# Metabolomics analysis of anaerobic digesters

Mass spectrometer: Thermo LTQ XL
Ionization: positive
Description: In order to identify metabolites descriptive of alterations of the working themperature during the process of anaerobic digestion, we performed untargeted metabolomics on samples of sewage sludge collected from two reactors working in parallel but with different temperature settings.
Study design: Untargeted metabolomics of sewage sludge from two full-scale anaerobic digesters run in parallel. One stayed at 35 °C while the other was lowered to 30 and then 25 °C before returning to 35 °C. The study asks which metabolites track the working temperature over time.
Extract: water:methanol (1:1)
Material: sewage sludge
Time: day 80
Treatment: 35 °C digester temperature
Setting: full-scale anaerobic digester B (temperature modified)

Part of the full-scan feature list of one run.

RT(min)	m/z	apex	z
13.97	158.986	2.7e4	-
13.97	83.060	8.8e3	-
13.99	118.086	2.6e4	-
13.99	464.306	1.1e4	-
13.99	114.892	1.0e4	-
13.99	376.933	8.0e3	-
14.00	164.121	1.4e4	-
14.00	82.026	1.3e4	-
14.02	65.019	1.9e4	-
14.02	90.525	1.4e4	-
14.02	158.980	1.1e4	-
14.02	551.354	1.0e4	-
14.02	301.984	1.0e4	-
14.03	218.996	2.0e4	-
14.03	139.992	8.6e3	-
14.05	243.287	1.1e4	-
14.05	261.047	9.5e3	-
14.06	165.109	2.4e5	-
14.06	114.091	1.9e4	-
14.06	77.071	1.8e4	-
14.06	150.094	1.6e4	-
14.06	200.013	1.5e4	-
14.06	146.099	1.4e4	-
14.06	98.000	1.1e4	-
14.08	164.107	7.1e4	-
14.08	200.019	4.0e4	-
14.08	98.975	3.3e4	-
14.08	309.099	2.2e4	-
14.08	112.895	1.5e4	-
14.08	82.026	1.3e4	-
14.08	201.020	1.0e4	-
14.08	524.305	1.0e4	-
14.08	80.948	9.2e3	-
14.09	81.987	5.6e4	-
14.09	200.028	2.8e4	-
14.09	325.073	2.4e4	-
14.09	324.061	1.1e4	-
14.11	123.091	4.0e5	1
14.11	96.921	2.3e4	-
14.14	398.989	1.0e4	-
14.15	377.007	2.7e4	-
14.15	185.021	1.0e4	-
14.15	480.280	8.4e3	-
14.17	164.080	1.6e4	-
14.17	455.347	1.4e4	-
14.17	222.152	1.2e4	-
14.17	207.159	1.1e4	-
14.17	180.987	8.8e3	-
14.18	164.106	6.0e4	-
14.18	139.988	1.1e4	-
14.18	288.117	1.0e4	-
14.20	123.091	3.8e5	-
14.20	88.075	9.8e4	-
14.20	158.001	9.6e3	-
14.20	232.928	8.7e3	-
14.21	258.971	8.8e3	-
14.23	165.107	1.5e4	-
14.23	199.180	8.3e3	-
14.24	199.001	1.1e4	-
14.26	130.159	8.3e4	-
14.26	200.019	4.1e4	-
14.27	286.118	3.3e4	-
14.27	98.975	2.9e4	-
14.27	256.945	1.5e4	-
14.27	77.004	9.4e3	-
14.27	193.144	9.1e3	-
14.29	159.015	8.3e3	-
14.30	131.117	1.7e4	-
14.30	197.955	1.5e4	-
14.30	305.157	1.1e4	-
14.30	191.022	9.4e3	-
14.32	391.284	1.6e4	-
14.32	223.010	8.9e3	-
14.32	267.172	8.2e3	-
14.32	260.957	8.0e3	-
14.35	120.966	1.6e5	-
14.35	339.971	1.1e4	-
14.35	143.994	1.0e4	-
14.35	196.954	1.0e4	-
14.35	164.123	8.0e3	-
14.36	325.073	2.3e4	-
14.36	83.060	8.4e3	-
14.38	185.021	1.2e4	-
14.38	167.048	1.1e4	-
14.38	180.987	8.4e3	-
14.39	96.922	1.9e4	-
14.41	185.046	2.0e4	-
14.41	165.000	1.1e4	-
14.41	302.305	9.3e3	-
14.41	301.984	8.9e3	-
14.42	282.013	6.7e4	-
14.42	164.140	1.6e4	-
14.42	300.024	1.6e4	-
14.42	124.024	1.5e4	-
14.42	200.013	1.5e4	-
14.42	326.067	1.3e4	-
14.42	420.280	1.2e4	-
14.42	166.115	1.0e4	-
14.42	167.110	9.9e3	-
14.43	225.072	1.1e4	-
14.45	192.141	7.8e4	-
14.45	202.056	3.9e4	-
14.45	124.094	2.5e4	-
14.45	458.348	1.7e4	-
14.45	185.059	1.4e4	-
14.45	257.968	1.3e4	-
14.45	398.989	9.3e3	-
14.45	207.159	9.1e3	-
14.45	202.969	8.8e3	-
14.45	330.896	8.8e3	-
14.46	158.012	2.6e5	-
14.46	184.045	2.0e5	-
14.46	165.050	9.3e4	1
14.46	183.061	8.5e4	-
14.46	301.008	3.6e4	-
14.46	322.990	2.8e4	-
14.46	142.034	1.9e4	-
14.46	140.004	9.1e3	-
14.48	200.031	1.8e4	-
14.48	309.099	1.8e4	-
14.48	274.274	1.4e4	-
14.48	146.980	1.1e4	-
14.48	284.011	1.0e4	-
14.49	59.061	2.5e4	-
14.49	201.072	2.4e4	-
14.49	186.043	1.9e4	-
14.49	151.096	1.4e4	-
14.49	208.557	1.2e4	-
14.49	157.997	1.0e4	-
14.49	320.978	8.9e3	-
14.49	98.964	8.1e3	-
14.51	175.118	1.5e4	-
14.51	185.048	1.3e4	-
14.51	464.305	8.6e3	-
14.51	206.027	8.5e3	-
14.52	184.062	1.5e4	-
14.52	86.517	8.8e3	-
14.54	66.149	1.1e4	-
14.54	163.132	8.7e3	-
14.54	159.015	8.6e3	-
14.54	242.003	8.2e3	-
14.55	165.113	3.3e5	-
14.55	146.099	1.3e4	-
14.55	240.987	1.2e4	-
14.55	524.306	9.4e3	-
14.57	158.984	2.7e4	-
14.57	118.086	2.1e4	-
14.57	203.039	9.4e3	-
14.58	165.109	2.6e5	1
14.58	65.019	1.8e4	-
14.58	398.976	1.3e4	-
14.60	419.277	2.1e4	-
14.60	455.347	1.1e4	-
14.61	232.929	9.0e3	-
14.63	158.012	3.8e5	-
14.63	98.975	4.7e4	-
14.63	496.956	1.5e4	-
14.64	183.047	2.8e4	-
14.64	207.488	1.2e4	-
14.66	180.978	2.8e5	1
14.66	98.964	1.0e4	-
14.66	166.116	9.8e3	-
14.66	155.154	9.0e3	-
14.67	158.012	3.9e5	-
14.67	414.953	7.5e4	-
14.67	241.049	6.3e4	-
14.67	200.028	3.9e4	-
14.67	150.094	1.4e4	-
14.67	168.122	9.3e3	-
14.69	197.955	1.7e4	-
14.70	158.012	3.8e5	-
14.70	204.015	7.0e4	-
14.70	60.057	1.1e4	-
14.70	98.000	9.4e3	-
14.70	212.086	8.5e3	-
14.72	98.975	4.2e4	-
14.72	105.042	1.7e4	-
14.72	200.036	1.2e4	-
14.72	262.041	9.7e3	-
14.72	139.992	9.6e3	-
14.73	256.951	2.1e4	-
14.73	199.941	1.3e4	-
14.73	139.987	1.1e4	-
14.73	590.426	1.1e4	-
14.74	90.525	1.8e4	-
14.74	164.171	1.8e4	-
14.74	222.026	1.7e4	-
14.74	207.159	1.2e4	-
14.74	299.988	1.0e4	-
14.74	251.044	8.8e3	-
14.76	297.991	4.0e5	-
14.76	354.941	1.2e5	1
14.76	218.996	3.6e4	-
14.76	458.347	1.8e4	-
14.76	200.009	1.4e4	-
14.76	197.960	1.1e4	-
14.76	261.131	8.5e3	-
14.77	200.019	5.7e4	-
14.77	200.027	5.5e4	-
14.77	182.031	3.5e4	-
14.77	435.250	2.2e4	-
14.77	356.472	1.9e4	-
14.77	204.141	1.1e4	-
14.77	219.022	1.0e4	-
14.77	138.938	1.0e4	-
14.77	98.965	9.9e3	-
14.79	98.975	4.8e4	-
14.79	307.488	2.1e4	-
14.79	320.978	1.6e4	-
14.79	86.517	1.5e4	-
14.79	286.107	1.3e4	-
14.79	200.105	1.1e4	-
14.79	158.001	1.0e4	-
14.80	165.109	3.0e5	-
14.80	107.031	1.3e4	-
14.80	146.980	1.0e4	-
14.80	194.700	9.5e3	-
14.82	201.026	2.8e5	-
14.82	474.974	3.6e4	-
14.82	164.049	1.7e4	-
14.82	256.948	1.6e4	-
14.82	572.942	1.6e4	-
14.83	170.129	2.0e4	-
14.83	257.977	9.4e3	-
14.83	415.956	8.1e3	-
14.85	398.988	1.7e4	-
14.85	61.047	1.5e4	-
14.85	200.010	1.3e4	-
14.85	102.034	1.3e4	-
14.85	165.013	1.0e4	-
14.85	328.321	9.4e3	-
14.86	217.049	6.7e4	-
14.86	277.478	1.2e4	-
14.88	256.964	2.5e5	-
14.88	256.973	9.9e4	-
14.88	200.033	2.0e4	-
14.88	208.557	1.9e4	-
14.88	185.021	1.4e4	-
14.88	365.969	1.0e4	-
14.88	83.060	8.5e3	-
14.88	192.545	8.1e3	-
14.89	166.106	1.8e5	-
14.89	260.044	1.6e5	-
14.89	287.117	7.7e4	1
14.89	141.005	3.1e4	-
14.89	298.994	2.7e4	-
14.89	240.015	2.3e4	-
14.89	228.494	1.2e4	-
14.91	316.001	7.5e4	-
14.91	317.989	4.1e4	-
14.91	81.520	2.8e4	-
14.91	213.934	1.6e4	-
14.91	339.971	1.3e4	-
14.91	330.336	1.1e4	-
14.91	198.483	8.1e3	-
14.92	158.012	3.9e5	-
14.92	377.007	5.3e4	-
14.92	98.975	4.3e4	-
14.92	158.985	2.5e4	-
14.92	177.007	1.6e4	-
14.92	118.086	1.5e4	-
14.92	262.042	1.3e4	-
14.92	455.980	1.0e4	-
14.92	175.118	1.0e4	-
14.94	259.060	1.4e4	-
14.94	139.988	1.3e4	-
14.94	82.026	1.3e4	-
14.94	309.099	1.1e4	-
14.94	166.116	9.1e3	-
14.95	219.037	3.7e4	-
14.95	202.027	2.8e4	-
14.97	294.929	4.2e4	-
14.97	202.019	3.0e4	-
14.97	191.022	2.3e4	-
14.97	147.112	1.9e4	-
14.97	166.114	1.8e4	-
14.97	139.990	1.4e4	-
14.98	358.012	2.9e4	-
14.98	325.073	2.0e4	-
14.98	164.080	1.8e4	-
14.98	223.010	1.6e4	-
14.98	420.970	8.7e3	-
15.00	158.012	4.0e5	1
15.00	164.106	6.7e4	-
15.00	198.950	2.8e4	-
15.00	257.967	1.5e4	-
15.00	165.116	1.4e4	-
15.00	201.020	1.3e4	-
15.00	391.284	1.2e4	-
15.00	162.989	1.1e4	-
15.00	256.957	9.9e3	-
15.01	98.975	5.3e4	-
15.01	81.520	2.2e4	-
15.01	256.945	1.3e4	-
15.01	186.043	8.6e3	-
15.03	261.047	2.3e4	-
15.03	96.921	1.3e4	-
15.03	164.122	1.0e4	-
15.03	261.131	9.5e3	-
15.04	200.042	2.8e4	-
15.04	159.999	2.0e4	-
15.04	611.354	1.7e4	-
15.04	164.120	1.5e4	-
15.04	301.984	1.2e4	-
15.04	98.965	9.3e3	-
15.04	200.007	8.6e3	-
15.05	158.012	3.7e5	-
15.05	241.528	2.7e4	-
15.05	98.000	1.1e4	-
15.07	200.019	6.3e4	-
15.07	146.094	1.7e4	-
15.07	197.955	1.7e4	-
15.07	330.896	1.3e4	-
15.07	260.957	1.2e4	-
15.07	420.281	8.5e3	-
15.08	243.287	1.3e4	-
15.08	524.305	1.2e4	-
15.08	267.171	8.8e3	-
15.10	268.097	2.4e4	-
15.10	436.944	1.7e4	-
15.10	512.930	1.2e4	-
15.10	365.970	9.3e3	-
15.11	164.140	1.6e4	-
15.11	256.953	1.5e4	-
15.11	320.523	9.9e3	-
15.11	181.981	9.7e3	-
15.11	193.143	9.6e3	-
15.11	286.121	9.6e3	-
15.13	222.026	1.4e4	-
15.13	139.991	1.3e4	-
15.13	200.009	1.3e4	-
15.13	299.987	9.0e3	-
15.13	242.003	8.1e3	-
15.14	277.477	2.3e4	-
15.14	339.971	1.5e4	-
15.14	192.052	9.0e3	-
15.16	286.106	8.6e3	-
15.17	158.001	1.0e4	-
15.19	98.975	3.5e4	-
15.19	59.059	2.9e4	-
15.20	158.985	1.9e4	-
15.20	239.106	1.4e4	-
15.20	219.013	1.1e4	-
15.20	411.322	1.0e4	-
15.20	199.001	9.0e3	-
15.22	165.109	2.6e5	1
15.22	146.093	2.7e4	-
15.22	223.010	1.7e4	-
15.22	326.066	1.7e4	-
15.22	199.982	1.3e4	-
15.22	200.063	1.1e4	-
15.22	398.989	1.0e4	-
15.23	164.107	6.9e4	-
15.23	204.141	1.5e4	-
15.23	330.897	1.1e4	-
15.23	524.305	1.0e4	-
15.25	158.012	3.9e5	-
15.25	104.992	3.3e4	-
15.25	255.989	2.6e4	-
15.25	164.140	1.4e4	-
15.25	218.974	1.1e4	-
15.26	98.975	6.6e4	-
15.26	260.957	9.4e3	-
15.29	118.086	1.8e4	-
15.29	212.087	9.8e3	-
15.29	309.098	8.1e3	-
15.31	105.042	2.6e4	-
15.31	480.279	1.2e4	-
15.31	82.026	1.1e4	-
15.32	200.019	4.9e4	-
15.32	286.119	2.3e4	-
15.32	77.071	2.2e4	-
15.32	193.143	1.1e4	-
15.32	162.989	8.8e3	-
15.34	222.026	1.1e4	-
15.34	168.122	9.2e3	-
15.34	256.955	9.1e3	-
15.35	232.929	1.2e4	-
15.37	218.996	2.5e4	-
15.37	170.128	2.2e4	-
15.37	114.091	2.2e4	-
15.37	158.985	1.6e4	-
15.38	107.031	9.3e3	-
15.40	158.012	3.2e5	-
15.40	294.929	4.6e4	-
15.40	256.939	1.5e4	-
15.40	218.943	8.4e3	-
15.41	139.991	1.3e4	-
15.41	200.945	1.1e4	-
15.42	326.068	1.3e4	-
15.42	164.122	1.0e4	-
15.42	243.287	1.0e4	-
15.42	60.057	9.2e3	-
15.42	199.001	8.4e3	-
15.42	167.110	8.2e3	-
15.45	165.109	2.4e5	-
15.45	185.021	1.1e4	-
15.45	268.103	8.4e3	-
15.47	158.012	3.0e5	-
15.47	98.975	4.7e4	-
